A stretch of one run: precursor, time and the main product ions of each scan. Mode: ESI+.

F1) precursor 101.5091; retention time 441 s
**++++, > 60 %** 90.0013
**+++, 25–60 %** 83.0496 99.0064
**++, 5–25 %** 88.0237 89.0022

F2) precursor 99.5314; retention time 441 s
**++++, > 60 %** 88.0047
**+++, 25–60 %** 97.0099
**+, ≤ 5 %** 81.0705

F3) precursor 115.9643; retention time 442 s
**++++, > 60 %** 115.9642 92.9485
**++, 5–25 %** 93.0372 98.0718
**+, ≤ 5 %** 88.0758

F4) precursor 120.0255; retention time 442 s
**++++, > 60 %** 102.0914
**+++, 25–60 %** 92.0576 96.9414 88.0050 86.0040

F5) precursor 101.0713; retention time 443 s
**++++, > 60 %** 89.0024
**+++, 25–60 %** 101.0713 90.0012 98.0076 83.0496
**++, 5–25 %** 99.0063 84.0894

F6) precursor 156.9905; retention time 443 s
**++++, > 60 %** 115.9643
**++, 5–25 %** 133.9748 92.9483

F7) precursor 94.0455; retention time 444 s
**++++, > 60 %** 82.0143
**++, 5–25 %** 80.0350 91.0008 94.0417

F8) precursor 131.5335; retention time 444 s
**++++, > 60 %** 88.0047
**+++, 25–60 %** 115.9643 97.0099
**++, 5–25 %** 121.9663 116.9722

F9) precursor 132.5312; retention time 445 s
**++++, > 60 %** 89.0024
**+++, 25–60 %** 98.0076 117.9596
**++, 5–25 %** 88.0047 86.0969 88.0220

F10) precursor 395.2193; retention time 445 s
**++++, > 60 %** 173.0106 189.0054 331.1770 174.9898
**+++, 25–60 %** 177.0055 158.9950 313.1672 203.0208 187.0262 349.1884

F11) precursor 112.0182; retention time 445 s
**++++, > 60 %** 89.0024
**+++, 25–60 %** 98.0076
**++, 5–25 %** 88.0047

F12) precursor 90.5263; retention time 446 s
**++++, > 60 %** 88.0047
**++, 5–25 %** 84.9462

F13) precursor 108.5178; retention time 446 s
**++++, > 60 %** 86.0068
**+++, 25–60 %** 85.0073
**++, 5–25 %** 81.0703 88.0047
**+, ≤ 5 %** 80.0583

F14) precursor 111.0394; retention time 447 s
**++++, > 60 %** 88.0047
**+++, 25–60 %** 97.0099

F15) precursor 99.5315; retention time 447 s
**++++, > 60 %** 88.0048
**+++, 25–60 %** 97.0100
**+, ≤ 5 %** 81.0705

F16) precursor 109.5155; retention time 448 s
**++++, > 60 %** 87.0045
**++, 5–25 %** 86.0070 85.0073
**+, ≤ 5 %** 90.9480 96.0097

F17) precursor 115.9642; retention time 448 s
**++++, > 60 %** 115.9644 92.9486
**++, 5–25 %** 93.0372 88.0758 98.9620
**+, ≤ 5 %** 98.0715

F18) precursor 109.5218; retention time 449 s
**++++, > 60 %** 87.0045
**++, 5–25 %** 96.0098 86.0069 85.0073

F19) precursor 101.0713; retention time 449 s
**++++, > 60 %** 89.0024
**+++, 25–60 %** 101.0714 98.0076 83.0496
**++, 5–25 %** 90.0012 99.0064

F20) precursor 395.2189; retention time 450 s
**++++, > 60 %** 189.0054 173.0106 177.0057 331.1777 174.9899
**+++, 25–60 %** 158.9952 187.0268 313.1673 185.0105 349.1884

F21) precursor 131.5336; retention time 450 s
**++++, > 60 %** 88.0047
**+++, 25–60 %** 97.0099 115.9643
**++, 5–25 %** 116.9722

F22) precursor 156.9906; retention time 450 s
**++++, > 60 %** 115.9643
**++, 5–25 %** 133.9748
**+, ≤ 5 %** 92.9485

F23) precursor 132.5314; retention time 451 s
**++++, > 60 %** 89.0024
**+++, 25–60 %** 98.0076
**++, 5–25 %** 117.9597 88.0048 86.0970
**+, ≤ 5 %** 118.9678

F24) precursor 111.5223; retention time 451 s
**++++, > 60 %** 88.0047
**+++, 25–60 %** 89.0024 97.0099
**++, 5–25 %** 98.0076

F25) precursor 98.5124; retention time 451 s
**++++, > 60 %** 87.0046
**++, 5–25 %** 90.9483 81.0706 96.0098

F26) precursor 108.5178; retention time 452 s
**++++, > 60 %** 85.0073 86.0069
**+++, 25–60 %** 88.0049 81.0704

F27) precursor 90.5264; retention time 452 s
**++++, > 60 %** 88.0047
**++, 5–25 %** 84.9462

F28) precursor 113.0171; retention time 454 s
**++++, > 60 %** 90.0012
**+++, 25–60 %** 99.0064
**++, 5–25 %** 89.0026 95.0858
**+, ≤ 5 %** 95.0496

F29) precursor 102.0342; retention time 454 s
**++++, > 60 %** 90.0014
**+++, 25–60 %** 99.0064 88.0239
**++, 5–25 %** 91.0011 100.0069

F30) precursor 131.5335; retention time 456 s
**++++, > 60 %** 88.0047
**+++, 25–60 %** 97.0099 115.9643
**++, 5–25 %** 121.9663 116.9723

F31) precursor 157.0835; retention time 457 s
**++++, > 60 %** 115.9643
**+++, 25–60 %** 157.0838
**++, 5–25 %** 133.9746
**+, ≤ 5 %** 92.9485

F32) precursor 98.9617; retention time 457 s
**++++, > 60 %** 88.0047
**+++, 25–60 %** 97.0099
**++, 5–25 %** 87.0045 81.0704

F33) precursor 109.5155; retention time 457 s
**++++, > 60 %** 87.0045
**++, 5–25 %** 96.0096 85.0075 86.0067

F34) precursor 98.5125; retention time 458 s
**++++, > 60 %** 87.0045
**++, 5–25 %** 81.0704 90.9481

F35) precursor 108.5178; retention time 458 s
**++++, > 60 %** 85.0074 86.0070
**+++, 25–60 %** 88.0048
**++, 5–25 %** 81.0708 93.0071

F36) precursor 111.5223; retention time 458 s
**++++, > 60 %** 88.0048
**+++, 25–60 %** 89.0024 97.0100
**++, 5–25 %** 98.0076

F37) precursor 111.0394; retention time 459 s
**++++, > 60 %** 88.0047
**+++, 25–60 %** 97.0099

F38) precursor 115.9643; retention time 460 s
**++++, > 60 %** 115.9642 92.9485
**++, 5–25 %** 93.0371

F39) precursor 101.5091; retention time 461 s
**++++, > 60 %** 90.0011
**+++, 25–60 %** 99.0063 83.0497
**++, 5–25 %** 89.0025 88.0237
**+, ≤ 5 %** 98.0080

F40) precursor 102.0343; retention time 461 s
**++++, > 60 %** 90.0011
**+++, 25–60 %** 88.0236 91.0010
**++, 5–25 %** 99.0065 84.0584

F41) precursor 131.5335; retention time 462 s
**++++, > 60 %** 88.0047
**+++, 25–60 %** 97.0099 115.9642
**++, 5–25 %** 121.9661 116.9722

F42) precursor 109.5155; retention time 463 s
**++++, > 60 %** 87.0045
**++, 5–25 %** 85.0074 96.0096
**+, ≤ 5 %** 86.0068

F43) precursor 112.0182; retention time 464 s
**++++, > 60 %** 89.0024
**+++, 25–60 %** 98.0076
**++, 5–25 %** 88.0047

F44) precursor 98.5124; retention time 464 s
**++++, > 60 %** 87.0045
**++, 5–25 %** 81.0705 90.9481
**+, ≤ 5 %** 96.0096

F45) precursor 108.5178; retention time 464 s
**++++, > 60 %** 85.0072 86.0070
**+++, 25–60 %** 81.0704
**++, 5–25 %** 88.0048

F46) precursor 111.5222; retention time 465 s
**++++, > 60 %** 88.0047
**+++, 25–60 %** 89.0024 97.0099
**++, 5–25 %** 98.0075

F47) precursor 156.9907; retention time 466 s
**++++, > 60 %** 115.9642
**++, 5–25 %** 133.9747 92.9485

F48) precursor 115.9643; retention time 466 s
**++++, > 60 %** 92.9485 115.9641
**++, 5–25 %** 93.0368 98.0716 88.0763

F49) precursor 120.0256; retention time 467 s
**++++, > 60 %** 102.0917
**+++, 25–60 %** 92.0578 97.0101 88.0047

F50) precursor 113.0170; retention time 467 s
**++++, > 60 %** 90.0012
**+++, 25–60 %** 99.0063
**++, 5–25 %** 89.0025 98.0078 95.0861
**+, ≤ 5 %** 95.0496 80.9961

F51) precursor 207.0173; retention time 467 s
**++++, > 60 %** 115.9642
**++, 5–25 %** 133.9744 165.9904 165.1134 184.0018 116.9721

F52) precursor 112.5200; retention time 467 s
**++++, > 60 %** 89.0024
**+++, 25–60 %** 98.0076
**++, 5–25 %** 90.0011
**+, ≤ 5 %** 99.0062

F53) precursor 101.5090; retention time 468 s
**++++, > 60 %** 90.0011
**+++, 25–60 %** 83.0496 99.0066
**++, 5–25 %** 89.0024
**+, ≤ 5 %** 84.0454 84.0893

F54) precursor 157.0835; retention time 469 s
**++++, > 60 %** 115.9643
**+++, 25–60 %** 157.0839
**++, 5–25 %** 133.9747 92.9484

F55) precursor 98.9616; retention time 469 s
**++++, > 60 %** 88.0047
**+++, 25–60 %** 97.0099
**++, 5–25 %** 81.0704 87.0045

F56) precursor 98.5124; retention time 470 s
**++++, > 60 %** 87.0045
**+++, 25–60 %** 81.0704
**++, 5–25 %** 90.9483
**+, ≤ 5 %** 96.0101

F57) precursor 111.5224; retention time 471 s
**++++, > 60 %** 88.0047
**+++, 25–60 %** 89.0024 97.0099
**++, 5–25 %** 98.0076

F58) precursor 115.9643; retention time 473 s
**++++, > 60 %** 115.9642 92.9485
**++, 5–25 %** 98.0717 93.0372 88.0222
**+, ≤ 5 %** 88.0761

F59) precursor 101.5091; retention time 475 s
**++++, > 60 %** 90.0013
**+++, 25–60 %** 83.0496 99.0064
**++, 5–25 %** 89.0025

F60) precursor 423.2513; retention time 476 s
**++++, > 60 %** 173.0107 189.0055 174.9897 158.9949
**+++, 25–60 %** 359.2087 177.0054 203.0213 185.0109 187.0265 341.1986

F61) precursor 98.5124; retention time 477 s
**++++, > 60 %** 87.0046
**+++, 25–60 %** 81.0704
**+, ≤ 5 %** 90.9478 83.9226

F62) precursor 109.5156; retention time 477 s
**++++, > 60 %** 87.0045
**++, 5–25 %** 85.0074 96.0098 86.0068 81.0704

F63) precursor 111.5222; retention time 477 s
**++++, > 60 %** 88.0047
**+++, 25–60 %** 89.0024 97.0099
**++, 5–25 %** 98.0076

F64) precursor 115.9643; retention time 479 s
**++++, > 60 %** 115.9643 92.9484
**++, 5–25 %** 98.0717 90.1032 114.0749

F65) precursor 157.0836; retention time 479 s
**++++, > 60 %** 115.9642
**+++, 25–60 %** 157.0837
**++, 5–25 %** 133.9746

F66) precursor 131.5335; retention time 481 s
**++++, > 60 %** 88.0047
**+++, 25–60 %** 97.0099 115.9643
**++, 5–25 %** 121.9662
**+, ≤ 5 %** 116.9721

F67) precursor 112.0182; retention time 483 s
**++++, > 60 %** 89.0024
**+++, 25–60 %** 98.0076
**++, 5–25 %** 88.0047

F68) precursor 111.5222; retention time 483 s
**++++, > 60 %** 88.0047
**+++, 25–60 %** 89.0024 97.0099
**++, 5–25 %** 98.0076

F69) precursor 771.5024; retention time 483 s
**++++, > 60 %** 753.4905
**+++, 25–60 %** 771.5020 184.0731 415.2452 429.2606 529.3510
**++, 5–25 %** 515.3353 195.0027 497.3202 279.1560

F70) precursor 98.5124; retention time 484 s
**++++, > 60 %** 87.0047
**+++, 25–60 %** 81.0703
**++, 5–25 %** 90.9482

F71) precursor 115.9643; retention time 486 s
**++++, > 60 %** 115.9642 92.9485
**++, 5–25 %** 98.0717 93.0370

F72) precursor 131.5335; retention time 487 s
**++++, > 60 %** 88.0047
**+++, 25–60 %** 97.0099 115.9642
**++, 5–25 %** 121.9662 116.9722

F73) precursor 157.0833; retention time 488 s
**++++, > 60 %** 115.9643
**+++, 25–60 %** 157.0837
**++, 5–25 %** 133.9747

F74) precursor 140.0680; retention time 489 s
**++++, > 60 %** 116.9721
**+++, 25–60 %** 140.0681
**++, 5–25 %** 98.9617

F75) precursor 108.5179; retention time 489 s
**++++, > 60 %** 86.0068 85.0073 81.0704
**+++, 25–60 %** 88.0045 89.0421

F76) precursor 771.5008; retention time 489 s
**++++, > 60 %** 184.0733 753.4919 771.4996
**+++, 25–60 %** 195.0029 529.3482 429.2586 415.2444 515.3338
**++, 5–25 %** 265.1408 185.0766

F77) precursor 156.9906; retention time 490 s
**++++, > 60 %** 115.9643
**++, 5–25 %** 133.9745

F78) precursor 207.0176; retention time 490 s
**++++, > 60 %** 115.9642
**++, 5–25 %** 165.1130 133.9749 165.9915 184.0012

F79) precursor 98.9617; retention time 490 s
**++++, > 60 %** 88.0047
**+++, 25–60 %** 97.0100
**++, 5–25 %** 81.0705
**+, ≤ 5 %** 87.0045

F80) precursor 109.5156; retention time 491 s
**++++, > 60 %** 87.0046
**++, 5–25 %** 85.0074 81.0704 96.0097

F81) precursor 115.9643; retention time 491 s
**++++, > 60 %** 115.9642 92.9486
**++, 5–25 %** 98.0718 88.0763

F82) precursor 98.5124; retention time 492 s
**++++, > 60 %** 87.0045
**+++, 25–60 %** 81.0704
**++, 5–25 %** 83.0293

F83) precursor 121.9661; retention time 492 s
**++++, > 60 %** 121.9662
**++, 5–25 %** 94.0657 103.9556 95.0612
**+, ≤ 5 %** 109.0783

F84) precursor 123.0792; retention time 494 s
**++++, > 60 %** 82.0531
**++, 5–25 %** 123.0804 81.0705

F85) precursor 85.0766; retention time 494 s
**++++, > 60 %** 85.0765
**+, ≤ 5 %** 80.5533

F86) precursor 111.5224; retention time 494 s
**++++, > 60 %** 88.0047
**+++, 25–60 %** 89.0024 97.0099
**++, 5–25 %** 98.0076

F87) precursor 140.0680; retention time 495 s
**++++, > 60 %** 116.9721
**+++, 25–60 %** 140.0681
**++, 5–25 %** 98.9617

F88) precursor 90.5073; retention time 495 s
**++++, > 60 %** 88.0048
**++, 5–25 %** 84.9463

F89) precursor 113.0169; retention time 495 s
**++++, > 60 %** 90.0012
**+++, 25–60 %** 99.0064
**++, 5–25 %** 89.0025 95.0858
**+, ≤ 5 %** 98.0076

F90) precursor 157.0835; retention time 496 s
**++++, > 60 %** 115.9643 157.0837
**++, 5–25 %** 133.9747

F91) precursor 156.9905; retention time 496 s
**++++, > 60 %** 115.9644
**+++, 25–60 %** 133.9746
**+, ≤ 5 %** 92.9484

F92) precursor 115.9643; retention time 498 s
**++++, > 60 %** 115.9640 92.9485
**+++, 25–60 %** 98.0715
**++, 5–25 %** 88.0761 94.0935

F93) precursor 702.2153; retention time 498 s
**++++, > 60 %** 355.0697 359.0278 285.0092 299.0616
**+++, 25–60 %** 91.0578 223.0637
**++, 5–25 %** 167.0553 225.0428 281.0506 149.0450

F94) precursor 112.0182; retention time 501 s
**++++, > 60 %** 89.0025
**+++, 25–60 %** 98.0077
**++, 5–25 %** 88.0047

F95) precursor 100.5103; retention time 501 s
**++++, > 60 %** 89.0025 83.0861
**+++, 25–60 %** 98.0076
**+, ≤ 5 %** 85.0404

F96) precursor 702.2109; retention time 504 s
**++++, > 60 %** 355.0695 359.0283 285.0104 299.0607
**+++, 25–60 %** 91.0578 223.0637
**++, 5–25 %** 225.0427 167.0544 281.0512 149.0448

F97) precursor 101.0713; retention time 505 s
**++++, > 60 %** 101.0713
**+, ≤ 5 %** 83.0495 84.0811 89.0024 90.0012 84.0447 98.0076 97.9361 84.0895 83.0196

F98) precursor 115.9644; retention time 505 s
**++++, > 60 %** 92.9485
**+++, 25–60 %** 115.9642 98.0965 98.0709

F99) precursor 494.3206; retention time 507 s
**++++, > 60 %** 365.1673 309.1046
**+++, 25–60 %** 253.0421
**++, 5–25 %** 421.2294

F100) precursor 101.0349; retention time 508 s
**++++, > 60 %** 101.0349
**++, 5–25 %** 89.0024 84.0893 84.0816 83.0497 98.0076

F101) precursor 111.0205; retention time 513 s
**++++, > 60 %** 88.0047
**+++, 25–60 %** 97.0099
**+, ≤ 5 %** 94.0653

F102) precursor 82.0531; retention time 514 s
**++++, > 60 %** 82.0531
**+++, 25–60 %** 82.0656 82.0486 81.0452

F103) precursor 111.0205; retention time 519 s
**++++, > 60 %** 88.0047
**+++, 25–60 %** 97.0099
**++, 5–25 %** 94.0655

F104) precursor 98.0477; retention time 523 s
**++++, > 60 %** 98.0478 81.0453
**+, ≤ 5 %** 83.0607 81.0703

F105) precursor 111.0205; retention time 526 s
**++++, > 60 %** 88.0047
**+++, 25–60 %** 97.0099
**++, 5–25 %** 94.0655
**+, ≤ 5 %** 84.0812 83.0609 96.0685

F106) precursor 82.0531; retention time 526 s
**++++, > 60 %** 82.0531 82.0655
**+++, 25–60 %** 82.0486 81.0452

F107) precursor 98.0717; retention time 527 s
**++++, > 60 %** 98.0717
**++, 5–25 %** 81.0453

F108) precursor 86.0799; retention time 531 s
**++++, > 60 %** 86.0843 86.0435 86.0798 86.0605
**+++, 25–60 %** 86.0968 85.0765
**++, 5–25 %** 86.0732 86.0373
**+, ≤ 5 %** 86.0060

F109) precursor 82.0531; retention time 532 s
**++++, > 60 %** 82.0532
**+++, 25–60 %** 82.0656 81.0452 82.0487

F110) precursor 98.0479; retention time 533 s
**++++, > 60 %** 98.0479 81.0453
**+, ≤ 5 %** 87.0046

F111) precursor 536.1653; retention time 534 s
**++++, > 60 %** 299.0613
**+++, 25–60 %** 167.0553
**++, 5–25 %** 344.9761 149.0447 359.0282 281.0506 415.0365 239.0947 91.0578 223.0636

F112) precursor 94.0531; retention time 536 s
**++++, > 60 %** 94.0530
**++, 5–25 %** 91.9765

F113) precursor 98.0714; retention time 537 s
**++++, > 60 %** 98.0718
**++, 5–25 %** 81.0453
**+, ≤ 5 %** 81.0532 81.0704

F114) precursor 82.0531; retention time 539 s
**++++, > 60 %** 82.0532
**+++, 25–60 %** 81.0452 82.0656 82.0486

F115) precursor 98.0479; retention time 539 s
**++++, > 60 %** 98.0478 81.0452
**+, ≤ 5 %** 87.0046 83.0611

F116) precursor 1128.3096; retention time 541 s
**++++, > 60 %** 299.0611 239.0948 359.0279 225.0430 167.0555
**+++, 25–60 %** 355.0704 91.0578 285.0101 221.0843
**++, 5–25 %** 149.0448

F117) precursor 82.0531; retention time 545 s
**++++, > 60 %** 82.0531 82.0656
**+++, 25–60 %** 82.0486 81.0452

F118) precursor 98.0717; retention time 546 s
**++++, > 60 %** 98.0717
**++, 5–25 %** 81.0453
**+, ≤ 5 %** 87.0048

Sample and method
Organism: Streptomyces albus
Acquired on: Q Exactive
Preparation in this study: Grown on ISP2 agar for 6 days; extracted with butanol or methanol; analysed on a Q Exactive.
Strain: ATCC 21838
Medium: ISP2 agar
Time: 6 days
Data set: Streptomyces albus ATCC 21838
MassIVE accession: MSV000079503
